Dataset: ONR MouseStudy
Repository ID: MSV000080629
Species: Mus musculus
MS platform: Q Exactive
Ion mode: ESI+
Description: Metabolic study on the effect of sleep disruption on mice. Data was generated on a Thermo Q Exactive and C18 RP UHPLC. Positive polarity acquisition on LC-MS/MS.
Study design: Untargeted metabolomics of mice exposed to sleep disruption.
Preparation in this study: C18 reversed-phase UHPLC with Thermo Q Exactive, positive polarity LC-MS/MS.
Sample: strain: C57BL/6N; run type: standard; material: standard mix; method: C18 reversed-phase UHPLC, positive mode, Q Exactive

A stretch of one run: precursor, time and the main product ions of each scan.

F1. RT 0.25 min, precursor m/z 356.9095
90.9767 = 1000
220.9348 = 628
288.9215 = 254
221.9392 = 30

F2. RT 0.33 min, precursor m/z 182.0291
159.0133 = 1000
113.9637 = 850
131.9742 = 316
159.9693 = 217
141.9586 = 212
130.9819 = 147
72.9374 = 125
116.9663 = 112
160.0139 = 106
144.9975 = 97
158.0169 = 69
156.9974 = 66
90.9477 = 52
84.9599 = 47
80.9451 = 33
111.9682 = 28
56.9427 = 23
148.9774 = 23

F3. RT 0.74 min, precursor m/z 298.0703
298.0703 = 1000
210.0543 = 211
232.9285 = 153
270.0759 = 116
250.9385 = 45
84.9600 = 32
254.0444 = 30
204.9329 = 29
281.8690 = 24
235.8330 = 23
91.9683 = 21

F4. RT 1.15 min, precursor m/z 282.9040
238.0860 = 1000
89.0597 = 250
239.0895 = 196
121.8637 = 130
153.0901 = 118
57.9384 = 108

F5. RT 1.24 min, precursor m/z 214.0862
214.0862 = 1000
84.9599 = 151
176.9386 = 151
158.9279 = 90
204.9328 = 68
88.0756 = 53
172.9519 = 15
186.0531 = 13
163.9829 = 11
55.9350 = 11
53.9481 = 10
71.0017 = 10
83.0220 = 10

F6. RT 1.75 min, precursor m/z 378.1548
228.1020 = 1000
188.1068 = 240
229.1056 = 194
378.1554 = 118
288.1235 = 104
302.1377 = 103
189.1135 = 71
260.0921 = 30
289.1252 = 28
334.1646 = 22

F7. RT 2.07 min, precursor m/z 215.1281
215.1292 = 1000
213.1136 = 98

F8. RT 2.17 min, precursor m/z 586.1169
271.0316 = 1000
156.0115 = 697
314.9952 = 603
272.0344 = 142
315.9991 = 85
316.9920 = 75
108.0442 = 46
157.0145 = 26
92.0497 = 24

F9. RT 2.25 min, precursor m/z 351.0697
351.0696 = 1000
205.0848 = 590
173.0950 = 296
90.9766 = 132
206.0882 = 66
287.1071 = 40
174.0991 = 32
140.0680 = 14

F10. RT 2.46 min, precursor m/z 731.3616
156.0115 = 1000
285.0202 = 597
140.0683 = 317
358.9897 = 293
287.0173 = 233
108.0444 = 192
360.9863 = 63
286.0228 = 60
493.0707 = 46
168.8948 = 37
191.9365 = 34
58.0792 = 29

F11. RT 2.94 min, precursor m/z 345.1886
345.1883 = 1000
273.1666 = 493
300.0851 = 217
318.0960 = 145
80.9481 = 82
194.9408 = 82
274.1704 = 64
89.0596 = 61
318.1310 = 43
232.9272 = 43
217.9562 = 41
317.3603 = 40
316.0791 = 40
212.9528 = 35
67.0550 = 34
231.9930 = 33
332.8312 = 32

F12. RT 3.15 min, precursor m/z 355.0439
355.0451 = 1000
311.0812 = 42
156.0763 = 41
108.0443 = 30
328.0800 = 26
64.9780 = 25
155.0701 = 23
154.0611 = 23
288.1160 = 22
257.9543 = 21
135.0632 = 21
173.0873 = 16

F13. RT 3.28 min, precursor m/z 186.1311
84.9598 = 1000
163.1149 = 352
102.9702 = 213
162.0074 = 201
79.0212 = 183
93.0367 = 174
143.9968 = 172
163.9404 = 141
61.0109 = 109
55.9349 = 104
95.0159 = 103
181.9506 = 91
123.9457 = 83
75.0263 = 80
145.1045 = 76
128.9507 = 71
134.0128 = 68
120.9808 = 61
177.0188 = 60
116.0019 = 60
146.9614 = 58
105.9349 = 56
88.0217 = 56
159.0077 = 55
157.1012 = 49
90.9478 = 47
131.0854 = 44
97.9913 = 41
107.0522 = 40
125.9861 = 37
164.1163 = 35
77.0056 = 34
180.0176 = 34
135.9454 = 33
136.9529 = 33
117.9797 = 21

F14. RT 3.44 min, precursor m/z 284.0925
284.0909 = 1000
192.9650 = 121
156.0116 = 88
191.1055 = 83
228.1003 = 78
81.0700 = 75
169.0842 = 75
95.0858 = 71
123.0805 = 71

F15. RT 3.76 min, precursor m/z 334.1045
334.1045 = 1000
222.1760 = 19
306.2118 = 17
86.0793 = 17
206.2638 = 15
233.2948 = 15
262.8511 = 15
85.0698 = 13

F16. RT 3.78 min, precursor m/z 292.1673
58.0656 = 1000
247.1113 = 512
292.1683 = 422
219.1173 = 116
248.1153 = 93
90.9766 = 47
57.0339 = 42
84.9594 = 27

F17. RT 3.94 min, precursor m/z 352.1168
352.1155 = 1000
90.9769 = 239
334.1056 = 138
230.1410 = 44
113.0594 = 41
80.9478 = 39
123.0424 = 37
120.9241 = 28
116.0179 = 28

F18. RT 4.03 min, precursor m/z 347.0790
347.0793 = 1000
279.0903 = 553
297.1005 = 422
274.0715 = 381
80.9479 = 366
256.0593 = 260
307.0853 = 77
325.0913 = 61
102.1370 = 60
138.9513 = 59
90.9772 = 57
134.8451 = 49
60.0898 = 45

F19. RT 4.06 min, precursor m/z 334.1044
334.1045 = 1000
267.0973 = 149
90.9768 = 73
316.3099 = 72
181.9991 = 69

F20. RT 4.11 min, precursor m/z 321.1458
321.1442 = 1000
203.1226 = 64
98.1018 = 59
80.9479 = 59

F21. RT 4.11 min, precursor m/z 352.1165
352.1153 = 1000
90.9767 = 517
334.1051 = 205
230.1400 = 69
282.9058 = 61

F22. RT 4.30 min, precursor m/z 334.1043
334.1043 = 1000
207.9952 = 59
90.9768 = 57
196.2036 = 57
163.9188 = 53
161.1573 = 53
54.9633 = 43
53.0146 = 40

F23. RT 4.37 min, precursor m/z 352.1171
352.1154 = 1000
90.9767 = 608
334.1045 = 142
230.1409 = 107
275.8195 = 94
80.9481 = 91
282.9041 = 72
269.9996 = 67
121.9862 = 62
116.9028 = 61
184.9232 = 60
161.9398 = 60
247.3080 = 59
333.7020 = 59
123.8819 = 56

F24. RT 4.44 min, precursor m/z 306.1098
306.1096 = 1000
59.0496 = 388
90.9769 = 136
107.9669 = 85
50.0499 = 48

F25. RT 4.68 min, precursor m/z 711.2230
398.0911 = 1000
416.1015 = 231
399.0943 = 195
316.0852 = 136
370.0599 = 55
417.1046 = 44
334.0958 = 36
298.0743 = 28
328.0851 = 25
360.0757 = 21
346.0963 = 20

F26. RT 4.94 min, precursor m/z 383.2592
383.2580 = 1000
59.0497 = 160
365.2507 = 50
349.8547 = 42
117.0920 = 38

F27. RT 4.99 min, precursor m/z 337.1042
337.1040 = 1000
336.1206 = 109
336.1621 = 9
